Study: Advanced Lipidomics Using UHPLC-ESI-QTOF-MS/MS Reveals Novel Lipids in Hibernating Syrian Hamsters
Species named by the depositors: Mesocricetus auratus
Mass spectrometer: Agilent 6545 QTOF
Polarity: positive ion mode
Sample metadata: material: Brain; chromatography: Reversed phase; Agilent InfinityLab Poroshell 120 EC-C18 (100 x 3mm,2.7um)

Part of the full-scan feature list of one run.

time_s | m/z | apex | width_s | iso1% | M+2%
844 | 143.125 | 4.7e2 | 5 | - | -
845 | 915.812 | 2.1e3 | 11 | 59 | -
845 | 843.683 | 6.6e2 | 10 | - | -
845 | 822.754 | 1.6e3 | 10 | - | -
845 | 828.712 | 5.6e2 | 10 | - | -
845 | 435.375 | 4.5e2 | 2 | - | -
846 | 844.686 | 4.7e2 | 9 | - | -
846 | 874.785 | 6.5e2 | 8 | - | -
846 | 827.709 | 7.5e2 | 7 | - | -
846 | 853.725 | 6.2e2 | 9 | 67 | -
847 | 848.769 | 1.2e3 | 9 | - | -
847 | 917.820 | 5.8e2 | 15 | - | -
847 | 869.699 | 5.4e2 | 12 | 59 | -
847 | 285.335 | 4.6e2 | 5 | - | -
848 | 238.093 | 4.5e2 | 7 | - | -
848 | 128.126 | 5.3e2 | 5 | - | -
848 | 405.368 | 4.8e2 | 14 | - | -
849 | 226.988 | 4.9e2 | 4 | - | -
849 | 242.283 | 4.5e2 | 8 | - | -
849 | 658.510 | 7.3e2 | 21 | - | -
850 | 933.907 | 5.6e2 | 9 | 75 | -
850 | 198.993 | 4.6e2 | 38 | - | -
850 | 672.525 | 4.6e2 | 22 | - | -
850 | 153.139 | 2.0e3 | 369 | - | -
851 | 244.954 | 4.6e2 | 6 | - | -
852 | 688.520 | 5.8e2 | 98 | - | -
852 | 456.286 | 4.9e2 | 29 | - | -
854 | 665.460 | 4.4e2 | 53 | - | -
855 | 100.112 | 6.7e2 | 38 | - | -
855 | 906.859 | 4.6e2 | 9 | - | -
856 | 445.381 | 5.0e2 | 33 | - | -
856 | 841.725 | 4.9e2 | 13 | - | -
857 | 104.107 | 5.6e2 | 59 | - | -
858 | 815.710 | 1.1e3 | 14 | 63 | -
858 | 836.769 | 8.8e2 | 13 | - | -
858 | 196.181 | 4.9e2 | 18 | - | -
859 | 831.684 | 1.2e3 | 7 | 54 | -
859 | 878.800 | 1.3e3 | 15 | - | -
859 | 476.306 | 1.0e3 | 54 | - | -
859 | 904.816 | 9.5e2 | 14 | - | -
859 | 862.783 | 5.2e2 | 14 | - | -
860 | 131.006 | 9.1e2 | 51 | - | -
860 | 541.451 | 4.5e2 | 22 | - | -
861 | 903.812 | 1.5e3 | 14 | - | -
862 | 226.989 | 4.4e2 | 9 | - | -
862 | 995.859 | 8.5e2 | 9 | - | -
862 | 143.125 | 4.7e2 | 11 | - | -
863 | 128.126 | 6.0e2 | 8 | - | -
863 | 178.133 | 5.0e2 | 12 | - | -
864 | 996.862 | 6.4e2 | 10 | 45 | -
864 | 100.076 | 5.0e2 | 16 | - | -
864 | 230.248 | 4.5e2 | 21 | - | -
864 | 327.001 | 5.7e2 | 25 | - | -
865 | 423.337 | 4.9e2 | 61 | - | -
866 | 433.004 | 6.4e2 | 8 | - | -
866 | 439.382 | 7.5e2 | 47 | - | -
866 | 294.206 | 4.8e2 | 2 | - | -
867 | 399.023 | 5.2e2 | 12 | - | -
867 | 285.029 | 5.1e2 | 13 | - | -
868 | 537.395 | 4.6e2 | 13 | - | -
868 | 768.985 | 5.0e2 | 74 | - | -
869 | 213.045 | 5.7e2 | 10 | - | -
869 | 238.093 | 4.5e2 | 11 | - | -
869 | 182.165 | 6.1e2 | 50 | - | -
869 | 196.180 | 4.7e2 | 3 | - | -
870 | 242.006 | 4.8e2 | 3 | - | -
870 | 660.990 | 4.8e2 | 29 | - | -
871 | 419.314 | 4.6e2 | 12 | - | -
871 | 623.617 | 5.1e2 | 9 | - | -
871 | 445.381 | 4.7e2 | 22 | - | -
872 | 172.115 | 5.5e2 | 11 | - | -
872 | 641.590 | 5.0e2 | 48 | - | -
872 | 385.178 | 5.1e2 | 28 | - | -
872 | 902.817 | 1.4e3 | 7 | - | -
872 | 907.772 | 8.1e2 | 7 | - | -
873 | 897.731 | 6.6e2 | 10 | 71 | -
873 | 159.000 | 5.8e2 | 92 | - | -
873 | 923.746 | 7.1e2 | 6 | 67 | -
873 | 351.001 | 5.8e2 | 13 | - | -
873 | 457.321 | 5.3e2 | 72 | - | -
873 | 590.464 | 5.1e2 | 42 | - | -
873 | 605.454 | 4.8e2 | 15 | - | -
874 | 169.170 | 6.6e2 | 52 | - | -
874 | 908.775 | 5.3e2 | 7 | - | -
874 | 572.991 | 5.0e2 | 17 | - | -
874 | 826.777 | 7.1e2 | 9 | - | -
874 | 882.760 | 5.1e2 | 10 | - | -
874 | 157.141 | 5.5e2 | 14 | - | -
875 | 850.785 | 1.4e3 | 8 | - | -
875 | 855.740 | 6.6e2 | 9 | 57 | -
875 | 654.993 | 4.7e2 | 9 | - | -
875 | 876.801 | 1.2e3 | 8 | - | -
875 | 562.992 | 8.1e2 | 25 | - | -
875 | 702.536 | 5.5e2 | 140 | - | -
875 | 185.167 | 5.2e2 | 5 | - | -
875 | 829.725 | 1.7e3 | 9 | 64 | -
875 | 845.699 | 1.5e3 | 8 | 68 | -
876 | 126.128 | 1.2e3 | 14 | - | -
876 | 463.316 | 5.1e2 | 18 | - | -
876 | 443.305 | 7.8e2 | 30 | - | -
